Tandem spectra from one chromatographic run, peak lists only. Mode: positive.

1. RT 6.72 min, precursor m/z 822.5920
main peaks (> 25 %): [184.0752 / 379.2967 / 504.3143 / 505.3166]
other peaks (≤ 25 %): [126.0252 / 148.0072 / 227.1813 / 241.1901 / 250.1124 / 255.2168 / 379.2308 / 506.3268 / 528.3168 / 546.3092]

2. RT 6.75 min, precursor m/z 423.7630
main peaks (> 25 %): [163.0144 / 184.0736 / 247.0859 / 269.1042 / 287.1109 / 351.1802 / 369.1939 / 387.2049]
other peaks (≤ 25 %): [124.9991 / 333.1591 / 388.2086 / 391.2828 / 419.2548 / 421.2453]

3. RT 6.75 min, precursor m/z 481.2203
main peaks (> 25 %): [359.1743 / 481.2164]
other peaks (≤ 25 %): [121.0676 / 121.1044 / 153.0058 / 184.0796 / 223.1151 / 237.1557 / 238.1489 / 283.1082 / 324.3335 / 333.2085 / 360.1785 / 479.3017]

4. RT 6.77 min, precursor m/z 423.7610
main peaks (> 25 %): [163.0156 / 184.0724 / 247.0831 / 269.1082 / 287.1175 / 351.1857 / 369.1906 / 387.2000]
other peaks (≤ 25 %): [181.0300 / 333.1719 / 365.1907 / 370.2035 / 388.2056 / 421.2916]

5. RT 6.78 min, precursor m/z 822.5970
main peaks (> 25 %): [184.0729 / 379.2989 / 504.3112 / 505.3135]
other peaks (≤ 25 %): [126.0234 / 148.0084 / 213.1661 / 227.1770 / 250.1075 / 253.1906 / 506.3123 / 522.3206 / 528.3020 / 529.2908]

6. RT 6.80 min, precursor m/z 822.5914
main peaks (> 25 %): [184.0762 / 504.3129 / 505.3191]
other peaks (≤ 25 %): [148.0045 / 213.1699 / 250.1079 / 253.1974 / 379.2993 / 380.2958 / 504.2310 / 505.2773 / 506.3118 / 528.3133 / 546.3041]

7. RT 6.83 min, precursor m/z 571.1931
main peaks (> 25 %): [105.0363 / 163.0774 / 571.1885]
other peaks (≤ 25 %): [125.0030 / 149.0389 / 164.0832 / 184.0789 / 203.0638 / 261.1136 / 262.1204 / 292.2007 / 351.0866 / 409.1260 / 478.3106]

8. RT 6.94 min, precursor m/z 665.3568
main peaks (> 25 %): [184.0738 / 665.3523]
other peaks (≤ 25 %): [177.1044 / 184.0280 / 185.0736 / 217.0958 / 238.1635 / 337.1049 / 353.1776 / 365.0744 / 365.1255 / 421.2720 / 506.3326 / 663.3822]

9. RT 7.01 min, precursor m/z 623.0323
main peaks (> 25 %): [163.0789 / 455.9852 / 477.9888 / 540.0046 / 558.0170 / 623.0350]
other peaks (≤ 25 %): [289.9447 / 331.9570 / 351.9590 / 393.9705 / 413.9754 / 415.9674 / 475.9911 / 541.0045]

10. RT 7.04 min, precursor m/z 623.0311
main peaks (> 25 %): [477.9890 / 540.0079 / 558.0147 / 623.0326]
other peaks (≤ 25 %): [163.0774 / 184.0710 / 331.9480 / 351.9559 / 393.9688 / 413.9756 / 415.9699 / 455.9863 / 475.9901 / 541.0105]

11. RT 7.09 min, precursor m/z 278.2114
main peaks (> 25 %): [151.0649 / 166.0885]
other peaks (≤ 25 %): [107.0784 / 134.0632 / 150.0554 / 152.0689 / 167.0914 / 278.2094]

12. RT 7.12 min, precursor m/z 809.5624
main peaks (> 25 %): [184.0752 / 809.5606]
other peaks (≤ 25 %): [146.9838 / 185.0766 / 504.3055 / 506.3154]

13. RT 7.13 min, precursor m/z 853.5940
main peaks (> 25 %): [184.0749]
other peaks (≤ 25 %): [109.1040 / 146.9869 / 185.0781 / 215.1791 / 379.2972 / 498.1760 / 504.2897 / 504.3294 / 505.3109 / 506.3416 / 531.2701 / 671.4880 / 673.4809]

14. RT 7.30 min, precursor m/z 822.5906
main peaks (> 25 %): [184.0746 / 504.3123]
other peaks (≤ 25 %): [126.0219 / 148.0064 / 250.1096 / 253.1991 / 269.1925 / 379.3028 / 380.2988 / 505.3169 / 506.3226 / 528.3038 / 529.3127 / 546.3234]

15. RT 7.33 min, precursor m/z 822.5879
main peaks (> 25 %): [184.0753 / 504.3139]
other peaks (≤ 25 %): [148.0061 / 185.0767 / 213.1635 / 253.1928 / 255.2115 / 379.2696 / 379.3006 / 504.2226 / 505.3122 / 506.3170 / 528.3083 / 529.3148]

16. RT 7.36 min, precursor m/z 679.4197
main peaks (> 25 %): [184.0754 / 679.4180]
other peaks (≤ 25 %): [184.0336 / 185.0729 / 333.2400 / 337.0875 / 337.1225 / 365.1337 / 366.1420 / 381.2678 / 578.3946 / 639.3057 / 677.4010 / 677.4871]

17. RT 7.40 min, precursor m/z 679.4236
main peaks (> 25 %): [184.0766 / 365.1304 / 679.4167]
other peaks (≤ 25 %): [185.0695 / 247.1666 / 337.1082 / 353.2299 / 363.2875 / 366.1339 / 369.2137 / 378.2652 / 677.3638 / 677.4067 / 677.4677]

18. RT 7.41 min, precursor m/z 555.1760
main peaks (> 25 %): [404.1638 / 405.1675 / 555.1757]
other peaks (≤ 25 %): [365.0651 / 406.1288 / 406.1628]

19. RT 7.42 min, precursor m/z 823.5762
main peaks (> 25 %): [184.0748 / 504.3103 / 528.3071 / 823.5751]
other peaks (≤ 25 %): [126.0257 / 145.1040 / 148.0063 / 185.0728 / 250.1153 / 379.2968 / 505.3144 / 506.3230 / 529.3061 / 546.3204]

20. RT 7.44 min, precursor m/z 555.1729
main peaks (> 25 %): [404.1633 / 405.1641 / 555.1725]
other peaks (≤ 25 %): [301.2099 / 365.0705 / 406.1685]

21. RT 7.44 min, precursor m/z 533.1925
main peaks (> 25 %): [161.0982 / 175.1138 / 231.1755 / 382.1837]
other peaks (≤ 25 %): [147.0869 / 162.1031 / 164.0177 / 176.1205 / 184.0695 / 232.1764 / 233.1852 / 383.1845 / 384.1870 / 531.3611]

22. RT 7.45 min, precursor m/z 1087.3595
main peaks (> 25 %): [555.1769 / 556.1779]
other peaks (≤ 25 %): [104.1135 / 184.0726 / 404.1638 / 504.3115 / 555.0385 / 555.1033 / 555.3325 / 556.0342 / 557.1130 / 557.1714 / 558.1868 / 591.4419]

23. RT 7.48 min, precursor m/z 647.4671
main peaks (> 25 %): [184.0782 / 647.4705]
other peaks (≤ 25 %): [125.0082 / 179.1101 / 185.0770 / 248.1772 / 279.1440 / 307.1523 / 347.1880 / 515.3466 / 517.4050 / 547.3973 / 645.4132 / 645.4476]

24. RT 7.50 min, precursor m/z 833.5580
main peaks (> 25 %): [184.0740]
other peaks (≤ 25 %): [146.9863 / 148.0032 / 184.0275 / 185.0756 / 528.3156 / 529.3102 / 546.3149 / 578.2549 / 776.5818 / 831.5435 / 833.5657]

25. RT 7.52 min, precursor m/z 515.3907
main peaks (> 25 %): [515.3934]
other peaks (≤ 25 %): [135.1205 / 139.1158 / 184.0747 / 208.0686 / 256.2623 / 257.2682 / 268.1957 / 274.2796 / 283.2668 / 284.2319 / 284.2684 / 512.5043 / 513.5073]

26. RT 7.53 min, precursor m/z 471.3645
main peaks (> 25 %): [471.3636]
other peaks (≤ 25 %): [157.0827 / 158.0942 / 184.0728 / 201.1692 / 277.1817 / 399.2826 / 429.2893 / 451.2022]

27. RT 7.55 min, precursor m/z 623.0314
main peaks (> 25 %): [477.9879 / 540.0057 / 558.0180 / 623.0342]
other peaks (≤ 25 %): [184.0746 / 331.9479 / 351.9635 / 393.9700 / 413.9798 / 415.9782 / 455.9861 / 457.9765 / 475.9915 / 541.0103]

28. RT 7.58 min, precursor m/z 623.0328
main peaks (> 25 %): [393.9701 / 455.9837 / 477.9928 / 540.0010 / 558.0154 / 623.0298]
other peaks (≤ 25 %): [184.0758 / 331.9526 / 351.9571 / 373.9646 / 413.9737 / 415.9709 / 475.9975 / 541.0088]

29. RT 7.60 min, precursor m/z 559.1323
main peaks (> 25 %): [559.1317]
other peaks (≤ 25 %): [126.0260 / 223.0520 / 225.0477 / 250.1010 / 253.1930 / 287.0088 / 299.0630 / 301.0547 / 301.0789 / 357.0668 / 405.1644 / 478.3306 / 504.3030]

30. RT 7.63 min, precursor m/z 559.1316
main peaks (> 25 %): [559.1312]
other peaks (≤ 25 %): [121.0999 / 184.0727 / 227.1268 / 241.1911 / 287.0064 / 358.0734 / 379.2999 / 404.1500 / 405.1683 / 405.2018 / 417.3215 / 504.3162 / 557.3871]

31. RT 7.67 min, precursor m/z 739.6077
main peaks (> 25 %): [184.0763 / 381.2978 / 382.2988]
other peaks (≤ 25 %): [135.0535 / 184.0012 / 185.0817 / 189.1502 / 321.2759 / 379.2812 / 381.1855 / 464.2859 / 465.2970 / 736.4716 / 737.5461]

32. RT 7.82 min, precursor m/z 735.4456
main peaks (> 25 %): [184.0762 / 735.4465]
other peaks (≤ 25 %): [125.0038 / 135.1178 / 185.0739 / 219.1808 / 227.1641 / 241.1646 / 365.1378 / 457.2608 / 505.3251 / 506.3244 / 531.3210 / 733.4359]

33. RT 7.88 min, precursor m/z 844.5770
main peaks (> 25 %): [148.0042 / 184.0755 / 526.2932]
other peaks (≤ 25 %): [185.0821 / 527.2902 / 528.3054 / 544.3005 / 545.3039 / 562.3159 / 568.3023 / 719.5337 / 841.5460 / 842.5183 / 842.5576]

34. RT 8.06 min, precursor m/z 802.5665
main peaks (> 25 %): [184.0750]
other peaks (≤ 25 %): [126.0234 / 148.0072 / 161.1378 / 185.0757 / 213.1633 / 215.1821 / 379.2834 / 504.3105 / 506.3292 / 507.3170 / 528.3101 / 529.3108 / 546.3120]

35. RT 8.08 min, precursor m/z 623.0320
main peaks (> 25 %): [455.9879 / 477.9844 / 540.0064 / 558.0142 / 623.0323]
other peaks (≤ 25 %): [289.9361 / 331.9521 / 351.9586 / 393.9654 / 413.9783 / 415.9688 / 457.9812 / 475.9893 / 541.0110]

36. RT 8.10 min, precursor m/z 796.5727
main peaks (> 25 %): [184.0754 / 379.2994 / 504.3119 / 613.4829]
other peaks (≤ 25 %): [145.0971 / 250.1191 / 380.3082 / 505.3132 / 506.3059 / 528.3196 / 568.3050 / 614.4863 / 737.4738 / 738.4790]

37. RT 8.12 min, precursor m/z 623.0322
main peaks (> 25 %): [393.9736 / 415.9708 / 455.9872 / 475.9933 / 477.9894 / 540.0023 / 558.0184 / 623.0278]
other peaks (≤ 25 %): [289.9387 / 331.9548 / 351.9632 / 413.9799 / 457.9820 / 559.0166]

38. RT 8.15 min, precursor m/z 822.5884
main peaks (> 25 %): [184.0744 / 379.2972 / 504.3157 / 505.3114]
other peaks (≤ 25 %): [126.0279 / 148.0064 / 241.1899 / 250.1083 / 433.3092 / 433.3275 / 435.3461 / 506.3181 / 528.3099 / 529.3099]

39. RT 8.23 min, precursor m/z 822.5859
main peaks (> 25 %): [184.0741 / 379.2981 / 504.3130 / 505.3118]
other peaks (≤ 25 %): [145.1051 / 148.0067 / 253.1961 / 255.2119 / 380.3018 / 506.3164 / 522.3279 / 526.2908 / 528.3076 / 568.3085]

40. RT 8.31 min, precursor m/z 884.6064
main peaks (> 25 %): [884.6088]
other peaks (≤ 25 %): [184.0764 / 286.0142 / 365.0973 / 491.2379 / 494.4480 / 504.2163 / 504.3152 / 505.3060 / 538.5231 / 549.4082 / 824.5106 / 881.5470 / 882.5408]

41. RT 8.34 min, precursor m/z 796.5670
main peaks (> 25 %): [184.0738 / 504.3123 / 528.3102]
other peaks (≤ 25 %): [126.0264 / 148.0067 / 253.2005 / 379.2961 / 505.3187 / 522.3272 / 546.3187 / 568.3054 / 611.4608 / 613.4755 / 735.4575]

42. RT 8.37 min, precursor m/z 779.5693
main peaks (> 25 %): [184.0764 / 506.3294 / 507.3282]
other peaks (≤ 25 %): [126.0266 / 135.1207 / 185.0772 / 201.1641 / 215.1810 / 243.2092 / 250.1137 / 381.3150 / 382.3275 / 396.2221 / 508.3294]

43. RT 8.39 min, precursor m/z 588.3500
main peaks (> 25 %): [161.0940 / 231.1785 / 325.2176 / 382.1805 / 437.3427]
other peaks (≤ 25 %): [175.1125 / 213.0894 / 219.1725 / 232.1871 / 326.2207 / 383.1688 / 383.1933 / 438.3463 / 585.4516]

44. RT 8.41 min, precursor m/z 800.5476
main peaks (> 25 %): [148.0067 / 184.0754 / 528.3102 / 529.3132]
other peaks (≤ 25 %): [185.0790 / 504.3148 / 505.3196 / 506.3247 / 530.3061 / 546.3215 / 547.3196 / 675.5266 / 782.5587 / 800.5438]

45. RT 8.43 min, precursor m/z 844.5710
main peaks (> 25 %): [148.0069 / 184.0769 / 526.2951 / 527.2947 / 544.3019]
other peaks (≤ 25 %): [528.3101 / 545.3080 / 546.3071 / 562.2971 / 568.2966 / 840.5394 / 841.5411 / 842.5496 / 844.5709]

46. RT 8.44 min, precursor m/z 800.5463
main peaks (> 25 %): [148.0062 / 184.0747 / 528.3106 / 529.3121]
other peaks (≤ 25 %): [379.2927 / 504.3035 / 505.3110 / 506.3170 / 530.3141 / 546.3194 / 547.3172 / 564.3368 / 675.5367 / 800.5458]

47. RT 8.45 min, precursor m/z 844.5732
main peaks (> 25 %): [148.0059 / 184.0744 / 526.2960 / 527.2994 / 544.3055]
other peaks (≤ 25 %): [401.2575 / 528.2996 / 545.3163 / 562.3140 / 568.3100 / 826.5724 / 840.5397 / 841.5450 / 844.5689]

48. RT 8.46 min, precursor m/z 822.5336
main peaks (> 25 %): [184.0753 / 504.3115 / 505.3176 / 568.3049 / 822.5322]
other peaks (≤ 25 %): [126.0242 / 148.0065 / 379.2959 / 380.2997 / 526.2884 / 527.2994 / 528.3129 / 569.3112 / 570.3077]

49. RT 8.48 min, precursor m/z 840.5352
main peaks (> 25 %): [148.0065 / 184.0736 / 526.2989 / 544.3018 / 840.5439]
other peaks (≤ 25 %): [185.0819 / 506.3180 / 507.3296 / 527.2962 / 544.2549 / 562.2977 / 584.2698 / 588.2330 / 602.2206]

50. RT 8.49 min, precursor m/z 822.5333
main peaks (> 25 %): [184.0753 / 379.2990 / 504.3141 / 568.3017 / 822.5304]
other peaks (≤ 25 %): [148.0066 / 380.2962 / 505.3137 / 526.2950 / 527.3015 / 528.3069 / 544.3041 / 569.3108 / 570.2991]

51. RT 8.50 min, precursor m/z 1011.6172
main peaks (> 25 %): [1011.6211]
other peaks (≤ 25 %): [184.0757 / 219.1800 / 256.2199 / 273.1671 / 279.2028 / 327.1325 / 457.2658 / 533.4272 / 564.3170 / 592.4424 / 809.5200 / 822.5427 / 840.5356]

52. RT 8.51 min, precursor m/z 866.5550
main peaks (> 25 %): [264.2638 / 866.5585]
other peaks (≤ 25 %): [148.0116 / 184.0634 / 265.2708 / 282.2672 / 506.3352 / 522.5319 / 523.5389 / 540.5183 / 584.2823 / 795.5313 / 796.5228 / 863.5183]

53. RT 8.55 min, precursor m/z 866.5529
main peaks (> 25 %): [184.0757 / 584.2971 / 866.5539]
other peaks (≤ 25 %): [145.1004 / 148.0031 / 264.2679 / 265.2704 / 506.3403 / 520.5096 / 521.5169 / 522.5082 / 585.2783 / 586.2923 / 864.5570]

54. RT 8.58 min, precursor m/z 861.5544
main peaks (> 25 %): [415.1747 / 416.1798 / 471.2386 / 472.2393 / 527.2979 / 528.3041]
other peaks (≤ 25 %): [149.0586 / 163.1185 / 264.2698 / 563.2278 / 564.2280 / 581.2414 / 619.2872 / 675.3349]

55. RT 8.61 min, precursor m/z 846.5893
main peaks (> 25 %): [148.0065 / 526.2935 / 527.2927 / 544.3087]
other peaks (≤ 25 %): [184.0723 / 528.2991 / 545.2728 / 545.3143 / 546.3145 / 562.3101 / 721.5723 / 828.5808 / 844.5324 / 846.5900]

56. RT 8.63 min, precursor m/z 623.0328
main peaks (> 25 %): [393.9714 / 475.9952 / 477.9874 / 540.0018 / 558.0165 / 623.0331]
other peaks (≤ 25 %): [331.9508 / 351.9664 / 353.9579 / 413.9802 / 415.9684 / 455.9883 / 541.0073 / 621.4565]

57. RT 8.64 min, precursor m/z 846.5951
main peaks (> 25 %): [148.0072 / 526.2952 / 527.2930 / 544.3047 / 846.5991]
other peaks (≤ 25 %): [184.0751 / 526.2079 / 528.3027 / 545.3137 / 546.3042 / 562.3104 / 563.3183 / 568.2944 / 844.5686]

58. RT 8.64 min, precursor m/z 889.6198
main peaks (> 25 %): [822.5414 / 823.5362 / 889.6166]
other peaks (≤ 25 %): [184.0765 / 227.1956 / 283.0244 / 284.0070 / 528.2574 / 528.3025 / 568.3160 / 618.2313 / 722.5187 / 823.3631 / 824.5309]

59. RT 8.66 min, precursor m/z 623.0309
main peaks (> 25 %): [475.9963 / 477.9869 / 540.0021 / 558.0189 / 623.0269]
other peaks (≤ 25 %): [290.9323 / 331.9561 / 373.9611 / 393.9647 / 413.9720 / 415.9749 / 455.9875 / 457.9857 / 541.0100]

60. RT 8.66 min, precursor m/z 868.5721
main peaks (> 25 %): [584.3025 / 866.5602 / 868.5786]
other peaks (≤ 25 %): [148.0066 / 184.0765 / 227.1902 / 506.3178 / 507.3104 / 529.2733 / 584.1888 / 585.3000 / 586.3098 / 611.4346 / 866.4822]

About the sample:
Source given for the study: animalia
MS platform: maXis
Preparation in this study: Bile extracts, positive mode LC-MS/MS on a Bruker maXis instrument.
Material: bile
Method: positive mode LC-MS/MS, maXis
Project: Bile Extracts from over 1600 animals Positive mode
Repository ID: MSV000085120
